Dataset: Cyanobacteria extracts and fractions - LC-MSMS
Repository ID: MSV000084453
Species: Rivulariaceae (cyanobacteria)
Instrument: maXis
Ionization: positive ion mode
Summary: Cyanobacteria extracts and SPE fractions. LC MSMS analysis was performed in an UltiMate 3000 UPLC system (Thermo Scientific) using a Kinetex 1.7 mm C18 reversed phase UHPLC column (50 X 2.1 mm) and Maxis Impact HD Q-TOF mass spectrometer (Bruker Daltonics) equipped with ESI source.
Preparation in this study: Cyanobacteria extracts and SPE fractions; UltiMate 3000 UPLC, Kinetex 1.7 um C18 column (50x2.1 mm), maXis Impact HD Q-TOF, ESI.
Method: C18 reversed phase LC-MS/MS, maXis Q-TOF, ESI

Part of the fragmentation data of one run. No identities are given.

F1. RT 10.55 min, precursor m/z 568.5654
550.5532  1.00
298.2966  0.66
270.2657  0.44
551.5609  0.39
280.2845  0.34
299.3018  0.18
271.2680  0.15
532.5419  0.14
281.2885  0.12
316.3136  0.10
552.5457  0.09
95.0541  0.09
300.2410  0.08
264.2511  0.08
208.1861  0.07
566.4448  0.06
284.2795  0.06
301.1267  0.06

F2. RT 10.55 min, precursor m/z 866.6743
866.6753  1.00
864.6580  0.11
863.6373  0.05
173.1328  0.05
115.0813  0.04
865.0944  0.03
676.5988  0.03
863.7336  0.02
185.1138  0.02
313.1843  0.02
601.4361  0.02
175.1384  0.02
445.3051  0.02
603.4000  0.02
863.5370  0.02
864.9108  0.02
864.1072  0.02

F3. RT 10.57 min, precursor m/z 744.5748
676.5867  1.00
677.5889  0.49
678.5934  0.12
741.1782  0.08
741.5172  0.07
740.8409  0.07
698.5637  0.04
742.0225  0.03
742.5237  0.03
741.6457  0.02

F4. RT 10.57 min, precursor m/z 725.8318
725.8316  1.00
723.5844  0.06
366.3267  0.05
685.4341  0.04
722.6193  0.04
590.5478  0.04
723.5305  0.04
657.3694  0.03
631.5479  0.03
409.2612  0.03
686.4351  0.03
679.5521  0.03
380.2369  0.02
447.2937  0.02
656.5687  0.02
591.5504  0.02
683.5756  0.02
592.5282  0.02

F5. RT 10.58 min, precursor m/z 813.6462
813.6451  1.00
676.5858  0.39
811.6304  0.26
677.5914  0.14
678.5911  0.05
810.6681  0.03
748.6515  0.02
810.5812  0.02
809.6746  0.02
768.6531  0.02
749.6417  0.02
298.2722  0.02
811.4671  0.02
769.6545  0.01
392.3451  0.01
789.2053  0.01
554.3662  0.01
770.5755  0.01

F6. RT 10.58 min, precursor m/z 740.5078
676.5863  1.00
740.5074  0.37
677.5903  0.19
737.6035  0.06
602.5479  0.04
737.5443  0.04
738.5945  0.03
698.5739  0.03
738.5371  0.02

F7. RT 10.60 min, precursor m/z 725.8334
725.8337  1.00
366.3278  0.06
723.5922  0.05
685.4329  0.05
723.5190  0.03
438.2773  0.02
175.1102  0.02
686.4360  0.02
215.1250  0.02
657.3704  0.02
722.5773  0.02
631.5472  0.02
409.2636  0.02
496.8270  0.02
590.5411  0.02
679.5494  0.02
380.2391  0.02
351.2178  0.02

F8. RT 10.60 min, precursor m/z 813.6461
813.6466  1.00
811.6321  0.36
676.5870  0.33
677.5870  0.12
748.6395  0.04
678.5911  0.04
768.6533  0.02
810.6608  0.02
809.6500  0.02
749.6512  0.02
297.2645  0.01
679.6149  0.01
809.5594  0.01
747.5693  0.01
394.3359  0.01
299.2746  0.01
432.2730  0.01
746.6270  0.01

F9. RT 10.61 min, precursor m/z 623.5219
623.5222  1.00
540.0042  0.08
210.0905  0.04
621.3898  0.03
477.9824  0.03
558.0179  0.03
282.2655  0.02
620.5102  0.02
142.9118  0.02
415.9674  0.02
393.9617  0.02
621.4989  0.02
262.2389  0.01
331.9460  0.01
351.9497  0.01
475.9834  0.01
455.9765  0.01
202.0650  0.01

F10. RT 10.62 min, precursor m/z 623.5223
623.5217  1.00
540.0020  0.06
282.2654  0.03
621.4026  0.02
393.9614  0.02
210.0892  0.02
558.0157  0.02
477.9792  0.01
475.9897  0.01
620.5107  0.01
621.4968  0.01
142.9104  0.01
541.0073  0.01
262.2327  0.01
415.9669  0.01
457.9759  0.01
351.9524  0.01

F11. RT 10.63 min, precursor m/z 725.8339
725.8319  1.00
685.4354  0.04
723.5245  0.03
723.6082  0.03
590.5504  0.02
366.3263  0.02
657.3687  0.02
686.4421  0.02
467.3080  0.02
505.3336  0.01
447.2904  0.01
679.4622  0.01
722.6022  0.01
438.2759  0.01
554.3694  0.01
525.3477  0.01
186.1036  0.01
175.1094  0.01

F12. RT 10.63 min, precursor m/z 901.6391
901.6381  1.00
837.6057  0.05
173.1325  0.03
899.6896  0.02
838.6110  0.02
214.1366  0.02
231.1806  0.02
115.0805  0.02
899.5618  0.01
185.1115  0.01
117.0603  0.01
898.2628  0.01
347.2712  0.01
899.1567  0.01
897.7538  0.01
243.1631  0.01
429.2715  0.01
80.9964  0.01

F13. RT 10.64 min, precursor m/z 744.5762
676.5862  1.00
677.5902  0.38
741.1756  0.21
741.5215  0.21
740.8423  0.20
678.5912  0.10
741.6029  0.10
742.0256  0.08
742.5292  0.08
742.6516  0.08
742.6058  0.07
725.5031  0.06
698.5802  0.04
725.8334  0.04
741.8503  0.04
679.5768  0.04
740.4971  0.04
726.1657  0.03

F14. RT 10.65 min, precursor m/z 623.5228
623.5223  1.00
540.0052  0.09
142.9120  0.04
558.0148  0.04
393.9620  0.03
477.9848  0.03
282.2685  0.03
621.3989  0.02
475.9904  0.02
621.4880  0.01
413.9677  0.01
455.9796  0.01
415.9750  0.01
283.2661  0.01
621.5465  0.01
541.0063  0.01
210.0900  0.01
351.9474  0.01

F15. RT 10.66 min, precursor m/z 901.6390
901.6395  1.00
173.1307  0.04
115.0824  0.01
899.6520  0.01
231.1793  0.01
185.1105  0.01
214.1370  0.01
243.1597  0.01
898.6837  0.01
837.6156  0.01
838.6243  0.01
898.5931  0.01
175.1084  0.01
272.1825  0.01
899.5621  0.01

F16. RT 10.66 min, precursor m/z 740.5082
740.5101  1.00
676.5904  0.23
737.6085  0.10
737.5792  0.08
669.3710  0.07
677.5929  0.06
737.5338  0.06
671.3738  0.05
738.5764  0.05
738.5323  0.05
738.6173  0.05
602.5564  0.03
672.5938  0.03
693.5809  0.03
460.2909  0.03
673.5958  0.03
673.3817  0.03
409.2601  0.02

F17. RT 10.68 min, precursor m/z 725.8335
725.8328  1.00
658.5753  0.02
723.5723  0.02
685.4435  0.02
660.5927  0.02
467.3004  0.01
657.3781  0.01
409.2602  0.01
659.3862  0.01
659.5913  0.01
389.2454  0.01
723.5179  0.01
438.2829  0.01
722.6100  0.01
117.0624  0.01
679.4606  0.01
438.7916  0.01
525.3441  0.01

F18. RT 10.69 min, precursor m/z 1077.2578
1077.2593  1.00
1075.7512  0.03
175.1104  0.02
87.0119  0.02
186.1061  0.01
447.2828  0.01
273.1741  0.01
737.5018  0.01
313.1888  0.01
1074.2827  0.01
206.1237  0.01
1073.8550  0.01

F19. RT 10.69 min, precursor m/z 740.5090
740.5088  1.00
602.5491  0.18
676.5904  0.15
738.5457  0.11
737.5414  0.09
737.6397  0.09
738.6058  0.07
737.4993  0.07
671.3831  0.06
603.5549  0.05
695.5759  0.04
694.5771  0.04
489.3152  0.04
670.5791  0.03
679.5597  0.03
394.3246  0.03
679.4622  0.03
563.3759  0.03

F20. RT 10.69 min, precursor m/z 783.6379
783.6353  1.00
720.6102  0.19
781.6214  0.14
742.6373  0.13
780.6177  0.11
364.3111  0.07
743.6411  0.05
394.3260  0.04
780.5017  0.04
371.2820  0.04
781.1820  0.03
476.3603  0.03
725.8327  0.03
779.6403  0.03
500.3889  0.03
522.3752  0.03
712.5987  0.03
460.3682  0.02

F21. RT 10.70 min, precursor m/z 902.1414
902.1415  1.00
173.1307  0.02
899.6517  0.01
115.0823  0.01
231.1836  0.01
174.1341  0.01
214.1382  0.01
900.1680  0.01
243.1591  0.01

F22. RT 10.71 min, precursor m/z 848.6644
848.6651  1.00
845.6653  0.02
846.6674  0.01
846.6242  0.01
845.5343  0.01
384.2869  0.01
628.5561  0.01

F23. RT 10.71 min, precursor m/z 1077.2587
1077.2581  1.00
505.3317  0.02
186.1001  0.02
737.5035  0.02
175.1124  0.02
563.3741  0.02
795.5349  0.02
1074.7836  0.02
264.1622  0.02
233.1584  0.01
115.0469  0.01
157.0772  0.01
1075.2938  0.01
679.4713  0.01
793.5372  0.01
854.5839  0.01

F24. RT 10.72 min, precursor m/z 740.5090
740.5089  1.00
738.5198  0.13
602.5450  0.12
676.5950  0.10
738.6089  0.10
670.5820  0.09
737.5074  0.08
737.5870  0.08
671.3740  0.08
737.5500  0.08
693.5612  0.07
603.5600  0.06
437.2742  0.05
695.5440  0.04
679.4667  0.04
394.3242  0.04
322.1942  0.03
672.3798  0.03

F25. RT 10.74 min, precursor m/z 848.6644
848.6643  1.00
846.6541  0.01
846.6329  0.01
845.5929  0.01
845.6693  0.01

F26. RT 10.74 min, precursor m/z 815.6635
815.6644  1.00
812.6333  0.08
748.6483  0.06
813.6375  0.06
749.6488  0.04
813.7016  0.03
676.5864  0.03
811.6329  0.02
769.6569  0.02
768.6611  0.02
789.5502  0.01
769.6200  0.01
419.2463  0.01
745.5723  0.01
747.5923  0.01
682.5857  0.01
462.2551  0.01
812.8942  0.01

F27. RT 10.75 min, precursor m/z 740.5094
740.5076  1.00
737.5981  0.24
676.5831  0.21
738.5574  0.20
738.6088  0.18
671.3886  0.16
670.5801  0.16
671.5840  0.09
675.5520  0.09
693.5593  0.09
400.3187  0.08
602.5526  0.08
737.4575  0.07
695.5444  0.07
694.5748  0.06
117.0604  0.05
604.5620  0.05
99.0516  0.05

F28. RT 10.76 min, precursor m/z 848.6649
848.6650  1.00
845.6577  0.01
846.6671  0.01
614.5459  0.01
846.6198  0.01

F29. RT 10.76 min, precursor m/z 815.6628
815.6628  1.00
748.6473  0.05
812.6326  0.05
813.6470  0.04
676.5858  0.03
749.6501  0.01
813.5588  0.01
813.7107  0.01
768.6437  0.01
813.4097  0.01
813.0644  0.01
750.6469  0.01
812.4716  0.01
747.6166  0.01
748.5843  0.01
682.5643  0.01
132.0739  0.01
685.4318  0.01

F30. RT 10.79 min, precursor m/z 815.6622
815.6634  1.00
748.6475  0.04
813.6370  0.03
749.6435  0.02
812.6420  0.02
747.6019  0.01
746.6382  0.01
813.2089  0.01
813.5867  0.01
812.8840  0.01
813.9449  0.01
813.5173  0.01
769.6064  0.01
173.0990  0.01
789.8747  0.01
355.0612  0.01
468.2904  0.01
769.6738  0.01

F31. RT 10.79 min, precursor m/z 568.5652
550.5540  1.00
284.2803  0.66
551.5577  0.43
266.2703  0.27
340.3469  0.23
228.2162  0.18
285.2828  0.14
256.2463  0.13
302.2943  0.12
312.3130  0.10
322.3321  0.09
95.0527  0.09
532.5468  0.07
552.5590  0.07
109.0714  0.06
568.5691  0.06
267.2749  0.06
341.3466  0.06

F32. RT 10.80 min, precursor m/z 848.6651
848.6632  1.00
845.6516  0.06
845.6006  0.04
846.5787  0.04
846.6744  0.03
709.6182  0.03
780.6206  0.03
846.6349  0.03
845.8953  0.03
801.6221  0.02
645.4842  0.02
479.0466  0.02
846.2438  0.02
635.8619  0.01

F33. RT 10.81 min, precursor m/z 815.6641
815.6651  1.00
748.6377  0.05
747.5959  0.03
812.6373  0.03
813.6783  0.02
813.6309  0.02
746.6264  0.02
812.5706  0.02
813.5782  0.01
749.6300  0.01
677.5872  0.01
812.6965  0.01
748.5857  0.01
750.6207  0.01
241.1452  0.01
682.5764  0.01
678.6047  0.01
115.0424  0.01

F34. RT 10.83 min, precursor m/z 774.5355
774.5336  1.00
708.6165  0.62
772.6297  0.21
709.6180  0.18
771.5533  0.16
771.6333  0.14
771.0458  0.11
710.6155  0.06
770.5366  0.06
420.2662  0.05
635.5799  0.05
641.4275  0.05
773.0333  0.05
772.5397  0.04
707.3596  0.04
726.1788  0.04
730.5892  0.04
637.5444  0.03

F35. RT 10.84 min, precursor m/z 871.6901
871.6911  1.00
869.6726  0.07
868.6959  0.03
262.2418  0.01
226.9350  0.01
868.5601  0.01
115.0459  0.01
852.5696  0.01
867.6851  0.01
809.6650  0.01
868.6309  0.01
732.6010  0.01
471.3295  0.01
827.6437  0.01
808.6708  0.01

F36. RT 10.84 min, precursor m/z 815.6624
815.6613  1.00
747.5916  0.05
813.6492  0.04
250.2410  0.04
748.6092  0.04
768.6547  0.03
812.6367  0.03
746.6268  0.03
813.5317  0.02
813.5812  0.02
676.5854  0.01
812.5589  0.01
745.5965  0.01
646.5771  0.01
616.6028  0.01
812.5092  0.01
744.5918  0.01
628.6113  0.01

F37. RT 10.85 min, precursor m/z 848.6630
848.6635  1.00
845.5985  0.03
846.2416  0.02
846.6844  0.02
709.6253  0.02
845.6667  0.02
710.6176  0.02
846.6414  0.01
801.6172  0.01
708.6140  0.01
846.5925  0.01
781.6019  0.01
777.6099  0.01
780.6309  0.01
216.9051  0.01
845.7656  0.01
846.9170  0.01
783.6871  0.01

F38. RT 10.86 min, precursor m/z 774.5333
774.5315  1.00
708.6119  0.31
772.6435  0.23
771.5513  0.17
771.0468  0.16
771.6237  0.13
709.6161  0.12
476.3626  0.08
460.3689  0.07
772.0452  0.07
710.6086  0.06
705.6225  0.05
772.5061  0.05
705.3511  0.05
704.6149  0.04
729.5712  0.04
603.5391  0.04
759.9804  0.04

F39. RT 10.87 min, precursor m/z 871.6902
871.6907  1.00
869.6823  0.06
868.6867  0.01
284.2521  0.01
285.2559  0.01
283.2500  0.01
262.2329  0.01
311.2854  0.01
808.6597  0.01
646.6219  0.01
226.9368  0.01
867.6772  0.01
868.5407  0.01

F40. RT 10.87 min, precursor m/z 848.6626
848.6639  1.00
845.6648  0.03
846.2405  0.02
846.9146  0.01
777.6048  0.01
845.5889  0.01
709.6055  0.01
781.5440  0.01
846.5737  0.01
712.6303  0.01
710.5981  0.01
846.6618  0.01
844.6797  0.01
827.5817  0.01
828.5630  0.01
846.8267  0.01
828.3384  0.01

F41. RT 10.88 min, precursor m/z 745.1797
745.1793  1.00
743.0247  0.35
742.5239  0.28
743.5330  0.14
743.5938  0.09
741.6277  0.06
742.6122  0.06
676.5871  0.05
741.5594  0.05
678.5940  0.04
725.4978  0.04
737.5007  0.04
675.5576  0.04
606.5522  0.03
351.2054  0.03
677.5776  0.03
674.3842  0.03
525.3473  0.03

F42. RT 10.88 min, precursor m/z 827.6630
827.6619  1.00
262.2394  0.06
646.6079  0.04
825.6750  0.03
628.6053  0.03
825.6335  0.03
824.6570  0.03
808.6647  0.03
692.5847  0.03
824.2182  0.03
629.6136  0.02
825.5212  0.02
647.6183  0.02
823.9087  0.02
81.0355  0.02
693.5993  0.02
809.6716  0.02
690.5966  0.02

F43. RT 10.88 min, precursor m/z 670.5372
602.5499  1.00
667.4922  0.48
603.5523  0.29
667.9889  0.25
262.2379  0.22
667.5791  0.20
142.9123  0.17
604.5537  0.16
668.4946  0.15
668.5825  0.15
635.4011  0.13
411.3036  0.11
668.9955  0.09
280.2488  0.08
80.9135  0.07
605.5268  0.06
556.5041  0.06
667.4027  0.06

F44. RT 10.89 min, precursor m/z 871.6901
871.6897  1.00
869.6785  0.09
868.6953  0.02
284.2576  0.01
867.7030  0.01
262.2379  0.01
808.6730  0.01
869.5983  0.01
805.6188  0.01

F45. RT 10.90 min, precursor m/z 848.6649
848.6649  1.00
845.6799  0.04
846.5720  0.03
846.6603  0.02
845.5891  0.02
846.9156  0.02
846.7052  0.02
283.2461  0.01
355.0716  0.01
709.6204  0.01
628.4194  0.01
846.2225  0.01
827.5568  0.01
846.1078  0.01
712.5677  0.01
709.4896  0.01
742.5137  0.01
233.1127  0.01

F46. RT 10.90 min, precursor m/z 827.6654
827.6630  1.00
825.6605  0.04
690.6025  0.04
262.2380  0.04
824.6758  0.02
823.9093  0.01
628.5970  0.01
691.6075  0.01
824.5648  0.01
142.9127  0.01
825.5560  0.01
692.5953  0.01
646.6111  0.01
312.2854  0.01
759.5918  0.01
630.6094  0.01
658.5851  0.01
263.2452  0.01

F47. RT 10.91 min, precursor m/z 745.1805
745.1791  1.00
743.0235  0.22
742.5232  0.19
743.5304  0.12
742.6112  0.04
186.1030  0.03
725.8345  0.03
741.6189  0.03
674.5783  0.03
743.6614  0.03
467.8026  0.02
741.5674  0.02
676.5828  0.02
99.0498  0.02
438.2834  0.02
563.3720  0.02
380.2363  0.02
675.5628  0.02

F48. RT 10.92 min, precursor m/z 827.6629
827.6620  1.00
825.6507  0.04
823.8993  0.02
824.2328  0.01
262.2355  0.01
824.6719  0.01
658.5806  0.01
690.6023  0.01
283.2476  0.01
825.5814  0.01
693.3451  0.01
825.5305  0.01
824.5594  0.01
824.6080  0.01
628.6058  0.01
691.5994  0.01
646.6111  0.01
659.5757  0.01

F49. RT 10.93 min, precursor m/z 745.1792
745.1803  1.00
742.5203  0.18
743.0237  0.17
743.5255  0.09
743.6633  0.04
743.6121  0.04
741.6256  0.03
725.4933  0.03
380.2430  0.03
233.1537  0.03
351.2006  0.03
117.0607  0.02
741.5160  0.02
737.5065  0.02
741.5659  0.02
678.5976  0.02
409.2745  0.02
621.4078  0.02

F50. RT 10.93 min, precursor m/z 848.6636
848.6629  1.00
846.5731  0.08
845.6769  0.06
846.9019  0.05
846.6812  0.04
846.6486  0.04
845.5954  0.04
844.6760  0.03
712.6198  0.03
778.6002  0.03
713.6316  0.03
827.9158  0.02
311.2826  0.02
822.8961  0.02
309.2682  0.02
805.6104  0.02
845.9100  0.02
845.0876  0.02

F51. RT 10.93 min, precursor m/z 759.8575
759.8544  1.00
690.6017  0.33
692.5982  0.12
691.6044  0.12
693.3454  0.11
757.5850  0.10
757.6500  0.07
695.3398  0.06
693.6047  0.04
756.6411  0.04
623.3972  0.04
620.5571  0.03
689.5561  0.03
757.3878  0.03
712.5925  0.03
705.5626  0.03
409.2584  0.03
99.0514  0.02

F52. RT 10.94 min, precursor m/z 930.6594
930.6587  1.00
927.6557  0.04
115.0814  0.03
173.1311  0.03
214.1374  0.02
928.7253  0.02
927.7449  0.02
866.6708  0.02
928.6638  0.02
185.1123  0.01
924.3207  0.01
864.6774  0.01

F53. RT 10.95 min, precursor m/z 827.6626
827.6625  1.00
825.6443  0.04
823.8984  0.01
824.2272  0.01
824.6808  0.01
283.2492  0.01
262.2357  0.01
824.5638  0.01

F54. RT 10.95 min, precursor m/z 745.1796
745.1785  1.00
743.0269  0.10
742.5213  0.10
743.5372  0.06
743.5923  0.03
741.6408  0.02
678.5976  0.02
467.2997  0.02
676.5941  0.02
743.6533  0.02
351.2039  0.02
438.2826  0.02
742.6334  0.02
467.7996  0.02
409.2637  0.02
703.5504  0.01
117.0611  0.01
380.2403  0.01

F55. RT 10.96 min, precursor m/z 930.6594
930.6608  1.00
173.1315  0.03
243.1598  0.02
115.0801  0.02
272.1752  0.02
927.6823  0.01
214.1353  0.01
928.7055  0.01
231.1781  0.01
926.6804  0.01
793.5789  0.01
849.6788  0.01
927.8936  0.01
792.6724  0.01
80.9974  0.01

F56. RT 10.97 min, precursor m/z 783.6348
783.6361  1.00
712.6194  0.03
781.6098  0.03
713.6125  0.02
780.6058  0.02
760.1865  0.02
714.6414  0.02
780.5728  0.02
781.1926  0.02
781.5231  0.01
759.8604  0.01
647.5922  0.01
716.5855  0.01
718.5687  0.01
646.5640  0.01
739.5620  0.01
142.9096  0.01
284.2563  0.01

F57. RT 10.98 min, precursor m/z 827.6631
827.6627  1.00
825.6534  0.06
823.9084  0.01
690.6025  0.01
283.2532  0.01
284.2536  0.01
824.2291  0.01
691.6022  0.01
823.5723  0.01

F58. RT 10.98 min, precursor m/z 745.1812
745.1804  1.00
743.0245  0.06
742.5272  0.06
743.5384  0.05
741.6036  0.03
743.6325  0.02
678.5988  0.02
742.6004  0.02
380.2369  0.02
438.2772  0.02
496.3268  0.01
175.1106  0.01
409.2591  0.01
679.4581  0.01
505.3369  0.01
525.8513  0.01
676.5909  0.01
725.4982  0.01

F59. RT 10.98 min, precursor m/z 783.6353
783.6365  1.00
781.6304  0.02
646.5709  0.01
780.6152  0.01
713.6278  0.01
780.6539  0.01
781.5217  0.01
760.1931  0.01
647.5760  0.01
717.6181  0.01
781.7259  0.01
780.4896  0.01
759.8597  0.01
284.2466  0.01
781.1901  0.01
779.8584  0.01
386.2453  0.01

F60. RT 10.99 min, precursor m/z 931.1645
931.1616  1.00
173.1301  0.03
231.1774  0.02
928.6685  0.02
928.7391  0.01
929.1788  0.01
243.1593  0.01
117.0615  0.01
115.0777  0.01
792.6791  0.01
929.6439  0.01
214.1373  0.01
929.5953  0.01
923.3234  0.01
882.6614  0.01
101.0647  0.01
911.6279  0.01
657.3989  0.01

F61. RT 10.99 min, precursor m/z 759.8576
759.8559  1.00
690.6015  0.89
691.6053  0.32
692.6083  0.17
757.5657  0.10
693.3438  0.07
756.6015  0.06
694.5703  0.06
693.5665  0.05
623.4091  0.05
351.2016  0.04
756.7007  0.04
712.5958  0.03
624.4166  0.03
694.3493  0.03
142.9127  0.03
695.3491  0.03
554.8668  0.03

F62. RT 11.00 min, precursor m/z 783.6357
783.6364  1.00
781.6286  0.01
781.5132  0.01
780.6505  0.01
283.2452  0.01
712.6262  0.01
779.8813  0.01
759.8586  0.01
780.5295  0.01

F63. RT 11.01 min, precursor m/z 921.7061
921.7068  1.00
173.1324  0.03
919.6440  0.02
117.0617  0.02
918.7439  0.01
310.2716  0.01
850.6674  0.01
231.1772  0.01
115.0836  0.01
313.1885  0.01
918.6506  0.01
919.7532  0.01
158.9391  0.01
917.5930  0.01
174.1331  0.01

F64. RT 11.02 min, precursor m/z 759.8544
690.6013  1.00
759.8561  0.60
691.6043  0.49
692.6009  0.13
712.5925  0.06
757.6300  0.04
693.6312  0.04
713.5839  0.04
693.3528  0.03
757.5699  0.03
756.6363  0.02
623.4074  0.02

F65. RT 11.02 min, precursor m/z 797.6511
797.6524  1.00
793.8802  0.10
794.5434  0.08
794.2108  0.08
795.6219  0.07
658.5691  0.06
794.6978  0.04
659.5746  0.04
795.6963  0.04
794.8853  0.03
794.6255  0.03
659.3835  0.03
660.5877  0.03
734.6191  0.02
795.5369  0.02
795.2089  0.02
476.3719  0.02
726.6420  0.02

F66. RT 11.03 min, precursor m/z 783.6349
783.6351  1.00
781.6174  0.01
646.5711  0.01

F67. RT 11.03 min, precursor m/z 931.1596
931.1602  1.00
173.1302  0.02
115.0832  0.02
929.6124  0.01
927.6885  0.01
928.6990  0.01
185.1137  0.01
117.0630  0.01
929.4626  0.01
928.1752  0.01
867.6965  0.01
272.1856  0.01
289.2227  0.01
928.9609  0.01
927.7426  0.01
231.1777  0.01
174.1341  0.01
429.2778  0.01

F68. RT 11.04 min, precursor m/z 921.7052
921.7053  1.00
173.1319  0.05
919.6821  0.03
309.2669  0.03
918.7319  0.02
231.1750  0.02
488.3320  0.01
851.6700  0.01
690.6089  0.01
289.2263  0.01
233.1526  0.01
487.3275  0.01
874.5861  0.01
503.3591  0.01

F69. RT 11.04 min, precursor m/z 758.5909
690.6019  1.00
691.6044  0.53
692.6045  0.19
712.5869  0.08
755.6229  0.05
693.6068  0.04
755.5834  0.04
756.6265  0.04
623.4086  0.03
757.0377  0.02
351.2092  0.02

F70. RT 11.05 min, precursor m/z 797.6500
797.6511  1.00
658.5740  0.13
794.5516  0.08
794.2072  0.08
793.8779  0.07
794.8905  0.05
659.5734  0.05
795.6227  0.04
794.6903  0.04
795.5099  0.04
142.9137  0.03
661.3889  0.02
660.5779  0.02
660.3898  0.02
795.2132  0.01
730.6277  0.01
754.5408  0.01
793.6958  0.01

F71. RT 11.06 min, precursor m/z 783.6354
783.6354  1.00
781.6152  0.01

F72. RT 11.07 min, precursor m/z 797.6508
797.6515  1.00
658.5755  0.19
793.8821  0.16
794.2159  0.12
794.5476  0.08
659.5726  0.08
794.6858  0.06
793.6880  0.06
795.5746  0.05
660.5838  0.05
795.6441  0.04
794.6211  0.03
659.3920  0.03
142.9134  0.03
727.5709  0.02
795.5005  0.02
660.3969  0.02
117.0622  0.02

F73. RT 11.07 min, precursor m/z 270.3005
270.3007  1.00
186.2008  0.20
226.2364  0.14
184.1833  0.05
114.0975  0.03
254.2321  0.03

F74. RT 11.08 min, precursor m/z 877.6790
877.6804  1.00
874.7106  0.44
873.7097  0.20
875.7114  0.16
807.5954  0.07
808.5950  0.04
808.6851  0.02
812.6429  0.01
806.6619  0.01
807.6699  0.01
158.9395  0.01
310.2709  0.01
811.6254  0.01
